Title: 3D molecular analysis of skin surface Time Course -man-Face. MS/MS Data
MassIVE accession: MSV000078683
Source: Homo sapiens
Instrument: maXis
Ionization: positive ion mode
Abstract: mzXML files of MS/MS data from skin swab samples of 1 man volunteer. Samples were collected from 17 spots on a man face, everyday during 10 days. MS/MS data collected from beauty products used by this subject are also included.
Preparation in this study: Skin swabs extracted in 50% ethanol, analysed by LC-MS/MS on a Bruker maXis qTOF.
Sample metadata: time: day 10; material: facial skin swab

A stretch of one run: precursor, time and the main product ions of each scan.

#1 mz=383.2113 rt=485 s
[381.2983:100; 315.2278:83; 273.1146:35; 208.1473:33; 343.2245:31; 282.8939:30; 315.1843:29; 316.2301:27; 140.9582:27; 217.1912:27; 317.2321:24; 381.3362:24; 339.3491:24; 240.2280:23; 300.2102:23; 123.0785:21; 381.0409:20; 255.2855:19; 268.0858:16; 321.2612:15; 277.1621:13]

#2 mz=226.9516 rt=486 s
[158.9625:100; 90.9232:45; 175.2004:28]

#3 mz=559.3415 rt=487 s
[559.3418:100; 489.2134:32; 499.1423:19; 490.2270:17; 557.4102:17; 352.8820:14; 349.1940:13; 460.1172:13; 184.8857:12; 280.1888:12; 216.9243:12; 557.3983:11; 268.1704:10; 429.9375:10; 556.8260:9; 541.4261:8; 549.5236:7; 524.4996:4; 145.8775:2]

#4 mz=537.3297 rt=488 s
[537.3347:100; 534.8378:38; 335.3389:34; 534.3361:32; 467.2116:31; 315.2322:27; 485.2294:24; 535.3405:23; 399.2529:21; 535.4777:18; 535.4317:17; 425.3033:15; 417.2069:11; 225.1261:4]

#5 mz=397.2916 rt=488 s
[397.2920:100; 355.1400:17; 256.9002:15; 167.2189:15; 327.2333:14; 359.1118:13; 328.2334:12; 208.9811:12; 214.2445:12; 372.2803:12; 395.2348:10; 361.7417:6]

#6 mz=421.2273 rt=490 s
[353.2398:100; 354.2340:30; 226.9565:22; 419.2465:22; 352.1983:19; 323.2631:18; 355.2566:13; 355.8758:13; 349.8677:11; 419.3084:9; 352.1124:6; 169.1135:6; 357.1159:3; 234.2702:2]

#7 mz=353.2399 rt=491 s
[353.2432:100; 294.0861:24; 244.0279:21; 307.2648:21; 313.3045:21; 351.2126:20; 331.3093:20; 252.1279:19; 295.2853:19; 328.1829:19; 351.0075:15; 189.8768:14; 286.1233:10; 287.2016:8; 192.1985:6]

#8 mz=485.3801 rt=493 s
[485.3803:100; 344.2832:7; 377.8188:7; 349.3797:7; 462.7547:7; 374.2603:6; 181.9770:5; 347.1808:5; 196.0752:5; 390.7560:5; 483.8184:5; 451.2924:5; 454.5369:4; 478.5183:4; 462.3053:4; 482.3791:4; 414.3131:4; 481.6756:3; 480.1436:3; 479.3459:3; 138.9848:2; 480.3399:2]

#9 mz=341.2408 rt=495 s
[341.2424:100; 339.1947:15; 301.2072:12; 251.0891:10; 299.1727:9; 339.2424:9; 137.9332:8]

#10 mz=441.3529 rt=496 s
[441.3537:100; 414.4716:8; 320.9901:7; 439.4067:7; 118.0481:7; 202.7616:7; 363.1514:6; 439.5110:6; 182.1652:6; 307.2200:6; 196.0726:6; 280.9290:6; 397.4139:5; 228.9077:5; 439.0897:5; 242.2188:5; 398.3985:5; 375.2664:4; 438.2477:4; 316.8494:4; 410.8491:4; 375.2972:4]

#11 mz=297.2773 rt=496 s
[158.9615:100; 209.1884:73; 295.1002:65; 280.2603:58; 295.1487:55; 279.2701:54; 252.8667:53; 109.1030:51; 184.8885:49; 160.9577:46; 199.1727:45; 199.2120:42; 226.9529:41; 149.1336:23; 130.9576:22]

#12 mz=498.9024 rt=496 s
[495.8407:100; 226.9530:63; 496.3372:44; 496.8419:22; 495.3376:19; 497.3745:19; 294.9420:14; 452.8036:13; 396.0146:12; 362.9230:12; 362.9641:12; 158.9615:12; 495.1530:11; 381.2662:10; 363.9294:9; 495.9466:9; 183.1013:8; 497.2057:8; 439.3149:8; 456.1216:8; 227.2005:8; 324.0426:8]

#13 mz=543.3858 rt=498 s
[543.3851:100; 524.0035:13; 184.8966:13; 200.9406:13; 241.7265:12; 540.6765:11; 541.4033:11; 456.1259:11; 148.1169:10; 301.2146:10; 375.2895:10; 541.4879:10; 514.8043:10; 377.1966:10; 409.1685:9; 134.9993:8; 336.9337:6; 541.3199:5]

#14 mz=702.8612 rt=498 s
[430.9162:100; 158.9635:67; 226.9485:61; 699.4636:44; 632.3617:38; 90.9739:35; 370.1101:35; 617.4608:35; 654.7126:34; 566.8558:32; 586.5519:32; 499.9165:31; 697.9316:31; 341.2326:29; 362.9182:28; 429.3231:28; 557.3102:28; 700.4419:28; 619.4802:28; 627.0875:28; 566.9012:26; 399.2571:25]

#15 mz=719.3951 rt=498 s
[719.3935:100; 717.4365:23; 430.9164:22; 599.4575:20; 555.4464:19; 695.7617:18; 305.1826:16; 716.4346:15; 599.2056:15; 226.9456:14; 600.4404:14; 652.5144:14; 715.9979:14; 331.2549:14; 717.5218:14; 363.2425:14; 287.1465:13; 716.9834:13; 243.1241:12; 480.8204:12; 550.4387:12; 584.4521:12]

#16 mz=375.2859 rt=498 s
[375.2869:100; 347.2517:30; 373.1911:22; 333.2430:19; 373.2757:16; 122.8953:14; 122.0429:12; 210.2086:4; 148.0588:3]

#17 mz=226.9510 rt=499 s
[158.9582:100; 209.1882:42; 201.9998:35; 163.1517:31; 161.9717:29]

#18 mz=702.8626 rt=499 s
[430.9137:100; 362.9360:41; 566.9012:41; 699.4719:34; 226.9539:31; 436.3078:30; 635.3927:30; 683.3590:29; 670.4705:27; 637.2805:25; 398.9823:25; 699.9830:25; 610.4525:24; 184.0746:24; 585.4913:24; 495.3342:23; 306.1706:22; 498.9034:22; 433.1499:21; 419.2134:20; 431.9081:20; 566.8648:20]

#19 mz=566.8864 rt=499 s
[430.9165:100; 362.9262:90; 226.9529:49; 563.9968:47; 226.9933:45; 313.2704:29; 294.9408:29; 238.9401:28; 296.9943:26; 431.9059:26; 564.4554:26; 311.2517:25; 564.2710:25; 342.2993:24; 520.2416:24; 249.2570:24; 564.4081:23; 207.8518:22; 343.1800:22; 548.5021:21; 527.3886:18; 365.9518:17]

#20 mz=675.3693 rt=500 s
[675.3771:100; 608.4853:26; 534.3175:25; 655.3181:22; 336.9187:22; 495.3209:21; 646.9738:21; 673.4164:21; 386.1313:19; 475.4626:19; 596.4307:18; 472.9186:17; 507.2990:17; 226.9621:17; 672.5512:17; 596.4673:16; 579.8751:16; 599.5455:16; 148.9269:15; 672.9517:15; 138.0572:15; 537.2844:14]

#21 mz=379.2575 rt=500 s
[379.2559:100; 357.6648:42; 106.9536:25; 107.0442:25; 267.1609:18; 288.7112:18; 312.1125:18; 377.2929:17; 377.2079:16; 195.0955:14; 261.8943:14; 375.9449:13; 325.3872:6; 365.0956:6]

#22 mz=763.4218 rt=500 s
[763.4226:100; 730.9617:33; 643.4672:32; 731.4700:20; 226.9483:19; 634.8510:15; 739.0804:14; 107.0133:14; 287.1509:14; 731.9662:14; 149.8538:13; 488.8441:13; 557.8407:13; 626.1055:13; 728.5886:13; 328.3162:12; 630.3707:12; 341.2397:12; 540.9028:12; 220.9292:12; 499.9250:12; 294.9433:11]

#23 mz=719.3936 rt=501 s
[596.0176:100; 516.2363:97; 599.5797:90; 379.2710:84; 696.9428:70; 599.4538:66; 701.4846:63; 448.8773:61; 585.2073:61; 716.4563:61; 532.2171:57; 601.1987:57; 715.8907:57; 239.0755:55; 447.9038:55; 287.3027:54; 379.2400:54; 515.2499:54; 106.0867:52; 602.4633:52; 380.2587:51; 686.9589:51]

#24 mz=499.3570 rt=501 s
[226.9517:100; 496.3425:78; 430.9077:29; 497.3438:27; 495.8370:26; 320.3697:16; 496.8468:16; 227.9569:15; 439.3057:14; 362.9691:12; 362.9394:11; 431.2796:11; 457.5463:11; 362.9084:10; 363.9328:10; 388.9956:10; 230.0200:9; 107.9625:9; 294.9433:9; 229.8902:6; 497.4715:5; 430.2923:4]

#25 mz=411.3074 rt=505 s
[411.3081:100; 309.1765:31; 409.2327:27; 266.0950:22; 409.3253:20; 341.2471:20; 284.3081:16; 94.9640:14; 304.2479:13; 383.9015:6; 150.1926:3]

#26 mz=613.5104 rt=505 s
[329.2410:100; 330.2454:47; 210.1162:22; 611.3135:18; 327.2173:14; 135.8306:13; 176.1659:13; 611.4783:13; 347.2478:13; 611.4163:13; 350.8472:11; 428.9187:11; 546.5137:11; 432.6572:9; 385.2207:8; 508.4205:8; 481.1824:8; 330.1002:7; 610.4772:7; 467.3776:6; 204.1355:4]

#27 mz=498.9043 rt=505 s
[226.9505:100; 496.8459:47; 428.1647:43; 497.3370:42; 158.9614:37; 496.3359:37; 362.9881:33; 362.9200:31; 495.8483:31; 460.8304:28; 255.1646:27; 495.8172:27; 415.7731:26; 430.2511:24; 75.1082:22; 293.2095:21; 343.9769:21; 271.1544:18; 496.7927:13; 190.1209:9]

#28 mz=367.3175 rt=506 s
[367.3177:100; 365.1349:51; 112.9954:33; 297.2445:31; 299.1864:30; 147.1180:26; 321.3927:26; 322.9323:26; 329.2397:25; 321.3142:24; 301.2072:23; 365.2550:23; 226.9422:22; 347.7743:21; 124.9111:19; 311.3779:18; 323.3402:15; 363.4088:13; 182.8317:9; 235.0365:4; 337.1012:3]

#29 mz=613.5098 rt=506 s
[329.2398:100; 330.2519:25; 594.7156:21; 185.1508:20; 225.2005:20; 329.1712:17; 330.2437:17; 133.9696:16; 580.3301:15; 342.3028:14; 561.3384:14; 483.3848:12; 546.4387:12; 339.3083:12; 393.2976:12; 313.2773:11; 610.5405:11; 332.2477:11; 226.9542:10; 610.2947:10; 611.5590:10; 327.2529:10]

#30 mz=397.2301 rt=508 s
[329.2448:100; 330.2435:51; 395.3215:47; 288.2448:25; 139.1445:24; 327.2209:24; 285.1781:21; 271.1315:16; 395.2205:15; 202.1159:14; 374.6535:6]

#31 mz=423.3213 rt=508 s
[423.3256:100; 199.0069:17; 384.1903:17; 370.9988:15; 288.9176:14; 405.1564:14; 421.3149:14; 361.2006:11; 421.1147:10; 419.0873:9; 273.7926:9; 385.2365:7; 216.9155:5; 408.3515:4]

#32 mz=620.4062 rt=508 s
[620.4071:100; 618.5148:34; 617.5148:30; 616.8820:27; 596.7324:26; 497.4230:21; 185.0806:20; 298.9183:20; 618.4203:19; 263.1327:19; 617.4008:18; 306.7422:16; 617.4146:16; 362.8403:15; 465.2031:15; 617.9304:15; 618.5688:15; 554.1992:13; 555.2398:12; 430.9120:11; 277.1653:8; 618.6332:8]

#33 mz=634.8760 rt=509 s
[362.9347:100; 430.9216:82; 633.1476:65; 598.4028:60; 498.9122:48; 632.4628:44; 540.5838:42; 226.9487:40; 431.9001:38; 434.8460:38; 363.9141:37; 633.3719:35; 359.7081:34; 598.8639:34; 435.1740:33; 631.4783:33; 632.9122:32; 225.0754:31; 600.3259:30; 432.9265:29; 496.9171:29; 558.4947:29]

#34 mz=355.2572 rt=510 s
[355.2610:100; 331.3028:25; 216.9244:14; 353.1177:14; 171.1357:11; 276.8938:10; 99.0629:9; 313.2884:9; 327.8118:9; 312.1199:9; 295.2684:9; 129.0763:8; 293.7280:8; 259.0165:7; 276.2814:7; 312.3239:7; 350.3257:6; 314.2967:5; 274.9597:3]

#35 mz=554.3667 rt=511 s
[554.3725:100; 524.3521:40; 525.3389:16; 524.8724:14; 419.2097:14; 420.8903:14; 552.3409:14; 512.2651:13; 355.2152:12; 417.7358:12; 552.3876:12; 354.8820:11; 527.3708:11; 534.3364:10; 489.3463:9; 524.2948:9; 298.2650:9; 551.6441:9; 551.5927:8; 518.4868:7; 551.2983:7; 317.3562:6]

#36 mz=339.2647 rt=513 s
[339.2622:100; 273.1867:18; 321.3150:18; 303.3042:17; 268.2648:16; 337.1026:16; 268.8584:15; 322.3176:15; 301.2073:14; 304.3276:13; 125.1360:12; 299.2037:12; 336.7506:7]

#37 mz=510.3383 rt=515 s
[510.3452:100; 225.1142:12; 288.9717:12; 499.8362:12; 235.2077:12; 508.3806:12; 375.9065:11; 508.7931:11; 229.2148:11; 341.1038:11; 417.4427:11; 451.1997:10; 448.5276:9; 508.4565:9; 487.3141:8; 371.1521:6; 481.2654:6; 507.2230:4; 425.3033:3; 506.4076:3; 507.7252:3]

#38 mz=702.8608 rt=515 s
[430.9149:100; 566.8915:55; 226.9528:48; 431.9093:47; 634.8713:41; 430.6641:34; 226.9814:30; 455.3311:28; 636.5046:28; 678.4307:28; 495.3388:27; 700.7892:27; 640.7220:26; 255.2377:26; 435.1844:26; 631.5558:26; 226.9065:25; 679.5353:25; 571.1616:24; 699.4464:24; 498.8983:23; 434.3770:21]

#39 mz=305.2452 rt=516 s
[305.2414:100; 115.0530:29; 166.0374:29; 238.9160:22; 274.7455:14; 214.0847:10]

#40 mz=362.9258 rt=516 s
[226.9516:100; 158.9639:95; 360.3184:42; 360.3419:32; 315.2115:30; 361.2314:29; 361.3286:28; 361.1822:27; 227.9499:24; 294.9438:23; 329.1757:23; 159.9620:22; 295.0942:19; 306.2513:18; 317.1793:17; 140.9985:10; 348.3210:9]

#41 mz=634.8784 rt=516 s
[430.9111:100; 362.9240:72; 498.8992:55; 226.9489:45; 335.8790:29; 609.0284:28; 566.9008:28; 294.9472:27; 503.1530:27; 611.7181:27; 432.1447:24; 567.9089:22; 600.4193:22; 355.2756:22; 275.2010:21; 203.9169:20; 632.4547:20; 631.4017:19; 360.3127:18; 493.3703:18; 500.9589:18; 552.1870:18]

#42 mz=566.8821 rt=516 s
[430.9207:100; 226.9505:68; 362.9216:62; 438.3815:40; 564.4470:35; 565.3553:34; 546.0959:31; 294.9256:31; 362.9773:31; 141.0978:30; 434.1537:29; 532.3651:29; 431.9213:27; 498.8929:27; 527.3942:27; 547.4688:27; 564.7544:26; 158.9642:24; 532.4707:24; 151.1408:23; 139.9370:22; 350.2664:22]

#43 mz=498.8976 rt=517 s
[226.9496:100; 497.3379:30; 158.9620:24; 430.9127:22; 90.9632:21; 183.0934:20; 429.3359:19; 289.1448:17; 362.9279:17; 495.3175:17; 356.2705:16; 455.1153:16; 432.9230:14; 294.9400:13; 361.3336:10; 320.8586:9; 495.4548:9; 323.1085:3]

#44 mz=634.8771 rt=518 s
[362.9286:100; 430.9146:85; 498.9024:45; 158.9663:43; 226.9498:38; 295.9394:33; 432.9106:32; 632.5026:31; 363.9222:27; 362.2270:27; 366.1239:27; 226.9848:26; 624.9022:25; 341.3139:25; 632.9181:24; 385.1667:23; 431.9131:22; 565.3175:22; 410.8294:20; 258.2070:19; 366.9202:19; 381.2861:19]

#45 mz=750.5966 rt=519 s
[413.2679:100; 414.2687:26; 415.2723:13; 301.1371:12; 189.0212:9; 107.0814:6; 441.3365:6; 707.4124:6; 711.3829:6; 703.8543:6; 361.3181:6; 571.7997:6; 414.0181:5; 226.9500:5; 360.3616:5; 289.0701:5; 417.3270:5; 132.1699:5; 563.1282:5; 300.1344:5; 414.3583:5; 678.9031:5]

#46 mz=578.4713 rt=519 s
[578.4686:100; 576.3980:92; 575.3781:66; 317.9132:48; 575.4731:47; 574.8592:42; 280.2589:41; 576.0719:41; 318.0268:39; 256.2469:36; 441.3281:36; 576.8651:36; 575.2839:30; 576.6309:29; 495.5962:28; 226.9486:10; 466.4362:10; 575.7471:10]

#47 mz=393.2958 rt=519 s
[393.2989:100; 149.0228:88; 150.0273:49; 174.9398:28; 167.0370:25; 329.2368:25; 352.1759:24; 154.8555:23; 378.3495:23; 349.1905:22; 121.0271:22; 391.3174:22; 103.8581:20; 378.2450:19; 124.0808:19; 273.8421:18; 391.1935:15; 350.3407:3]

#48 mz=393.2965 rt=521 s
[393.2968:100; 226.9605:24; 150.0245:23; 149.0244:21; 325.1972:16; 327.2282:15; 259.0517:15; 391.2917:15; 163.9128:14; 75.8726:13; 369.3102:12; 167.0337:11]

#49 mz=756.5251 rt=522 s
[756.5316:100; 711.9449:20; 753.5378:18; 754.6588:18; 420.3634:17; 223.9987:16; 730.7284:16; 739.2645:16; 636.9188:15; 688.6710:15; 731.1050:15; 535.2565:14; 731.1588:14; 731.7725:14; 109.1029:14; 435.1737:14; 85.0231:14; 656.0572:13; 651.4111:13; 754.5442:13; 310.3149:13; 550.8960:13]

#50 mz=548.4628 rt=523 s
[548.4621:100; 301.2110:26; 479.0500:23; 454.8004:22; 272.7068:21; 303.2108:20; 446.3216:19; 250.1944:18; 542.3899:18; 480.2269:18; 123.0851:17; 343.2650:15; 543.9160:15; 545.4395:15; 479.2441:15; 481.3659:15; 545.5255:15; 226.9604:14; 254.1451:14; 298.3390:14; 373.1833:14; 529.4568:14]

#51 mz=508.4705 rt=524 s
[280.2787:100; 270.2422:98; 239.2480:96; 171.1356:88; 491.4440:84; 437.2606:80; 237.2143:78; 226.9454:76; 465.1301:76; 266.2412:73; 277.1686:65; 219.2109:63; 306.8990:63; 506.2464:59; 256.2435:57; 490.4650:55; 227.1974:51; 439.1354:43; 490.5135:22; 505.3735:18]

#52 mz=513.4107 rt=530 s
[513.4092:100; 185.8856:11; 438.8935:11; 510.8476:11; 470.5585:10; 257.2034:10; 510.4150:9; 377.3008:8; 226.9544:8; 284.9260:8; 345.0446:8; 254.2561:7; 401.7981:7; 362.9047:6; 510.2397:6; 306.9025:5; 447.9081:5; 511.0807:5]

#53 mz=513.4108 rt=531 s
[513.4097:100; 509.0757:18; 511.3415:17; 242.9293:17; 445.2791:17; 142.9404:14; 447.4110:14; 180.0010:14; 378.9377:14; 430.9076:14; 482.1519:14; 434.3602:13; 511.6025:12; 510.3428:11; 458.4406:11; 91.0466:10; 472.0835:10; 366.4201:10; 443.2990:8; 460.4158:8; 510.0551:7; 473.7065:6]

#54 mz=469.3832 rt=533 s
[469.3857:100; 226.9395:25; 140.1488:23; 368.4194:20; 466.3628:20; 466.8185:19; 249.8199:19; 362.9237:16; 467.2458:16; 385.0763:15; 250.2511:14; 427.3416:14; 280.1521:13; 401.2916:12; 400.8094:11; 450.4391:10; 437.1815:7; 467.3433:4]

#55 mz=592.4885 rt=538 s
[511.2762:100; 592.4907:76; 151.0892:62; 570.7383:54; 512.2724:52; 456.8400:47; 135.1148:43; 561.3060:41; 589.4175:40; 590.4745:40; 514.4157:39; 513.2852:37; 569.7070:37; 215.1398:33; 142.9386:33; 521.3546:32; 515.4183:31; 515.9517:30; 523.4153:30; 320.8580:29; 590.5253:29; 382.2188:28]

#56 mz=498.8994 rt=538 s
[226.9500:100; 362.9274:23; 430.9124:21; 156.9503:13; 440.3123:13; 158.9615:12; 294.9360:10; 432.3799:9; 496.3359:9; 475.4064:8; 496.8105:8; 362.7379:8; 90.9764:8; 297.9899:8; 457.1250:8; 497.2542:7; 477.3916:7; 497.3874:7; 98.9183:7; 389.2980:5; 177.1129:5; 365.0653:4]

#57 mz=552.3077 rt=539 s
[511.2844:100; 142.9375:88; 512.2874:32; 144.9319:12; 531.6619:12; 149.1262:12; 266.2477:12; 550.4337:12; 550.6191:11; 510.6668:10; 485.3653:10; 488.8970:10; 513.2751:10; 515.3054:9; 510.2487:9; 512.0350:9; 309.2850:8; 511.0942:8; 514.2532:8; 516.3767:8; 550.3917:8; 471.3316:7]

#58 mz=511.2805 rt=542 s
[142.9381:100; 511.2799:55; 144.9338:11; 226.9497:9; 441.2774:7; 475.3237:7; 85.9893:6; 496.5086:6; 494.7451:6; 175.1423:6; 242.9253:6; 444.8887:6; 162.9509:5; 343.1947:5; 442.3441:5; 143.9368:5; 407.7401:5; 388.9563:5; 94.0796:5; 95.8563:5; 474.7945:5; 87.0464:5]

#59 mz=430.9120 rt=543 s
[226.9510:100; 227.9577:23; 429.2443:13; 226.9183:12; 429.3402:11; 313.7849:10; 363.0752:10; 429.1989:10; 152.0177:10; 333.6751:10; 154.1453:10; 263.1228:9; 294.9525:9; 362.9292:8; 320.8686:8; 375.6825:7; 334.7194:6; 226.7715:6; 227.2722:5; 219.0664:4; 227.0383:3]

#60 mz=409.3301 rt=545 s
[409.3338:100; 226.9550:45; 343.1466:40; 340.2732:39; 407.3663:39; 135.0060:37; 252.8741:36; 299.1933:33; 337.2730:29; 119.9934:13; 371.3857:12; 257.7332:5]

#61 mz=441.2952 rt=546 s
[441.2935:100; 260.8936:30; 386.3153:26; 439.1520:24]

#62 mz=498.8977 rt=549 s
[226.9507:100; 362.9273:21; 430.9168:20; 365.0230:12; 364.9432:11; 294.9424:11; 363.1280:9; 158.9619:9; 90.9765:9; 228.9549:9; 497.3424:7; 183.2006:7; 230.9323:7; 174.8868:6; 434.3682:6; 496.4728:5; 428.2343:5; 184.8909:5; 494.9042:4; 497.3731:4; 306.0172:4; 376.9370:3]

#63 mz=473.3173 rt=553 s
[473.3207:100; 200.0626:47; 202.0563:35; 471.3397:31; 151.0030:24; 152.0889:24; 342.0893:24; 470.3725:24; 226.9582:23; 150.0171:22; 199.0461:20; 201.0672:19; 267.1087:19; 269.1162:19; 389.9145:19; 149.0029:19; 283.8350:19; 231.2440:18; 387.2271:17; 279.7556:17; 297.0319:15; 339.1874:15]
